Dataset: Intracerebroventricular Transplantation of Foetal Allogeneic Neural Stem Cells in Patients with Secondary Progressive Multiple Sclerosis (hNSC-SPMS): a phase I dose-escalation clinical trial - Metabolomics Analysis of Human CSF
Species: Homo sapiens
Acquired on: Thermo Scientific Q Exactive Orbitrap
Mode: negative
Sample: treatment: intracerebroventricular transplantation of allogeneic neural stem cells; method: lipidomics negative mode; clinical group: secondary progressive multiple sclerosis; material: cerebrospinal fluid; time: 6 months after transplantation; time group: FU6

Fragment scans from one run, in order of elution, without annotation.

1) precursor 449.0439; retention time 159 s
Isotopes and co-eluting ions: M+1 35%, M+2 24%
dominant [> 50 %]	268.9431	342.9618	358.9925	449.0432
major [20–50 %]	377.0034
minor [5–20 %]	89.0413	225.0069	226.0077	227.0034	266.9640	268.9708	282.9940	340.9827	360.9731	416.9816	433.0129
trace [≤ 5 %]	67.0879	225.0263

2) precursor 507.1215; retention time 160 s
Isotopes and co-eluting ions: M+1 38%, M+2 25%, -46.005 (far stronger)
dominant [> 50 %]	89.0414	371.0662
major [20–50 %]	281.0157
minor [5–20 %]	59.0124	225.0076	282.9954	299.0269	339.0044	355.0344	445.0830	461.1164
trace [≤ 5 %]	220.8152	241.2346	243.0185	257.0967	267.3356	375.3353	416.9818

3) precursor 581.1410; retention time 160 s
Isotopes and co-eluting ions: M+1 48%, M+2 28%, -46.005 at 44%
dominant [> 50 %]	223.0278	490.9991
major [20–50 %]	89.0416	91.0205	217.2733	340.9833	521.0788
minor [5–20 %]	50.0655	59.9732	142.1512

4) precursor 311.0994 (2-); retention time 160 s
dominant [> 50 %]	89.0414	311.0995
major [20–50 %]	221.0486	279.0361
minor [5–20 %]	149.0085	223.0278	297.0490
trace [≤ 5 %]	50.9803	63.6745	65.7708	109.9902	140.4536	169.6522	190.3998

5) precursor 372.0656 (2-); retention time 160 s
dominant [> 50 %]	89.0414
major [20–50 %]	224.0284	372.0685
minor [5–20 %]	51.5946	56.3546	72.6351	74.0448	75.6659	90.0407	90.0454	110.0131	131.5310	149.0089	150.0106	223.0283	265.9841	269.9031	340.0040

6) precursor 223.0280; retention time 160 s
dominant [> 50 %]	223.0280
trace [≤ 5 %]	74.9893	93.0000	149.0083	206.9967

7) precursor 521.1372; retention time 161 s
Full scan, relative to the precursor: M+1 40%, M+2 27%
dominant [> 50 %]	89.0414	371.0661
major [20–50 %]	59.0124	340.9832
minor [5–20 %]	281.0154	282.9948	299.0276	339.0043	355.0349	415.0023	431.0339	445.0858	461.1154
trace [≤ 5 %]	71.0918	117.8539	119.0249	122.0567	138.8862	342.9618	398.9716	403.4078	449.0431	505.0501

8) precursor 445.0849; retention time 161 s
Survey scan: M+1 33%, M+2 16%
dominant [> 50 %]	89.0414
major [20–50 %]	355.0349	445.0852
minor [5–20 %]	282.9952	339.0040	357.0164
trace [≤ 5 %]	163.0606	167.2104	190.8647	264.9848	266.9646

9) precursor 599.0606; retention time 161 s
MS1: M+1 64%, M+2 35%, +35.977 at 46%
dominant [> 50 %]	418.9601
minor [5–20 %]	490.9989
trace [≤ 5 %]	67.8858	90.0023	120.9554	163.8350	172.0197	238.9061	252.0201	416.9778

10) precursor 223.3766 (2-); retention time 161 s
dominant [> 50 %]	74.9893	149.0088
major [20–50 %]	92.9999	206.9960	241.0390
minor [5–20 %]	92.1585	150.0082

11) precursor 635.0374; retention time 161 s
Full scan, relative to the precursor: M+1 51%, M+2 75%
dominant [> 50 %]	418.9603
minor [5–20 %]	58.9069	70.9641	85.0725	275.0028	473.4450	491.0051

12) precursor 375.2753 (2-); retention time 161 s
dominant [> 50 %]	284.9932	359.0121
major [20–50 %]	91.0207	128.1792	223.9556	227.1076	268.9438	331.2859
minor [5–20 %]	51.7041	51.8056	54.3427	56.6989	61.7774	63.8497	70.8875	80.1692	89.0418	143.0864	170.6030

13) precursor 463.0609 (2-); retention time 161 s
dominant [> 50 %]	89.0414	373.0641
minor [5–20 %]	90.0410	91.0382	281.0164	282.0165	283.0164	341.0013	357.0360	371.0656	372.0667	447.0836
trace [≤ 5 %]	53.5886	59.0773	64.7385	78.3208	90.0456	91.0441	91.5096	125.7262	128.7739	158.6521	170.5267	188.2174	200.6156	203.4156	245.8741	264.9836	266.9841	284.9930	339.0028	340.0034	377.0224	393.2514	463.0540

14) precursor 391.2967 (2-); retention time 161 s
dominant [> 50 %]	284.9927	301.0245
major [20–50 %]	59.0124	210.9731
minor [5–20 %]	60.0159	61.5486	71.4061	112.4632	202.3084	208.9756	209.9758	231.8999	268.9616	282.9951	283.9940	285.9893	299.0267	300.0247	303.0050
trace [≤ 5 %]	61.0167	70.8949	83.3799

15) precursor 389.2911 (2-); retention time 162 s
dominant [> 50 %]	59.0124	299.0266
major [20–50 %]	282.9951
minor [5–20 %]	208.9760	266.9629
trace [≤ 5 %]	60.3314	94.6225	110.3322	121.9529	149.0086	149.5160	156.9980	165.0401	180.4964	209.9754	281.0142	283.9963	300.0269	301.0065	317.0355	328.3836	358.7252	373.0469

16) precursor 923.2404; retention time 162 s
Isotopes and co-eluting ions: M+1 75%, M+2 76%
dominant [> 50 %]	371.0661
major [20–50 %]	89.0414	461.1159
minor [5–20 %]	281.0157	282.9950	299.0268	339.0042	355.0346	445.0861
trace [≤ 5 %]	88.0108	127.9986	236.7884	264.9833	373.0440	375.0263	389.0777	593.1245	628.4341	667.8787

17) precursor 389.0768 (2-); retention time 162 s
dominant [> 50 %]	59.0124	299.0266
major [20–50 %]	282.9952
minor [5–20 %]	208.9760	266.9634	301.0064
trace [≤ 5 %]	74.9891	89.0413	149.0087	165.0401	282.9632	357.0138	373.0453

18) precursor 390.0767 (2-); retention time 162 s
dominant [> 50 %]	59.0124	300.0273
major [20–50 %]	283.9960
minor [5–20 %]	60.0158	208.9761	209.9757	282.9944	299.0264
trace [≤ 5 %]	59.8481	61.4837	63.7588	64.5121	100.7092	106.1527	160.7019	193.8990	267.9643	286.3397	302.0055	312.6615	316.8546	318.0408	374.0448

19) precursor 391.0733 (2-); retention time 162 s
dominant [> 50 %]	284.9934	301.0242
major [20–50 %]	59.0124	210.9735
minor [5–20 %]	60.0157	61.0165	85.7794	92.1529	132.3734	204.6999	208.9759	209.9760	263.8619	268.9634	275.4712	282.9956	283.9978	299.0263	300.0273
trace [≤ 5 %]	50.4284	52.4556	61.0479	61.8197	68.1734	93.8893	219.7300

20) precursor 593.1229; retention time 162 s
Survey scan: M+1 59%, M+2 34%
dominant [> 50 %]	89.0415
major [20–50 %]	593.1239
minor [5–20 %]	340.9833	413.0213	431.0316	462.7096

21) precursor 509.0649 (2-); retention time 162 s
dominant [> 50 %]	373.0642	418.9598	449.0420
major [20–50 %]	89.0416	342.9627	358.9952
minor [5–20 %]	59.2450	60.7271	91.9305	110.7993	112.6239	204.6202	218.8031	268.9427	283.0143	371.0669	372.0663	430.9519	447.0835	463.1176

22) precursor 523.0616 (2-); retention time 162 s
dominant [> 50 %]	89.0414	342.9824	433.0310
major [20–50 %]	340.9819	341.9839	373.0647	400.9693	417.0008
minor [5–20 %]	59.0124	91.0383	282.9930	283.9957	284.9932	301.0257	344.9607	372.0656	415.0010	431.0332	432.0328	451.0303	507.0476
trace [≤ 5 %]	90.0406	94.5222	149.0082	162.0915	266.9614	268.9650	270.9392	343.9642	371.0647	398.9710	418.9789	447.0836	463.1137	491.4788	525.0581

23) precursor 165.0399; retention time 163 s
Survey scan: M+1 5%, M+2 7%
dominant [> 50 %]	149.0085
minor [5–20 %]	74.9893	92.9999	165.0399
trace [≤ 5 %]	91.0207	150.0081

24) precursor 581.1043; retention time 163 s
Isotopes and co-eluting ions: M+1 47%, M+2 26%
dominant [> 50 %]	340.9824	521.0834
major [20–50 %]	89.0414	223.0285	282.9958	431.0333
minor [5–20 %]	59.0123	91.0207	101.9865	165.0393	205.8827	239.0610	239.7703	299.0271	315.0991	342.9628	382.0413	398.9724	415.0034	449.0415	491.0005	505.0476
trace [≤ 5 %]	92.9153

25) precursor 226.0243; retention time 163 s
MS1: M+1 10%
dominant [> 50 %]	226.0259
trace [≤ 5 %]	61.9709	74.9894	76.9862	80.1052	87.0964	92.9997	94.9968	124.1419	150.0093	151.0056	209.9760	209.9940	214.0836

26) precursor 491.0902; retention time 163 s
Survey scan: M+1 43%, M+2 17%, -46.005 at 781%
dominant [> 50 %]	268.9435	342.9629	358.9936	449.0405	491.0910
major [20–50 %]	120.0595	377.0051	401.0398	416.9774
minor [5–20 %]	64.9724	82.0900	158.8505

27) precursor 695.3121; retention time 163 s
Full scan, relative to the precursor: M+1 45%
dominant [> 50 %]	59.0125
major [20–50 %]	83.0237	695.3107
minor [5–20 %]	77.0217	129.0835	536.4113

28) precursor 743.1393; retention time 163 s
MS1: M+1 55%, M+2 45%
dominant [> 50 %]	490.9986
major [20–50 %]	70.8920	89.0410	97.0350	189.8438	337.9124	542.5441	590.7291	683.4047

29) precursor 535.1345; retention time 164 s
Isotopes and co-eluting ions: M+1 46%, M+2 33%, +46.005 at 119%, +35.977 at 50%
dominant [> 50 %]	89.0414	355.0346	445.0834
minor [5–20 %]	186.1879	217.8882	253.8150	278.9290	282.9940

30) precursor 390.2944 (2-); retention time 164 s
dominant [> 50 %]	59.0124
major [20–50 %]	283.9960	300.0270
minor [5–20 %]	60.0158	208.9757	209.9761	282.9953	299.0264	302.0075
trace [≤ 5 %]	65.6602	84.4582	99.0029	115.4821	123.7127	126.5200	218.1507	220.7002	374.0446
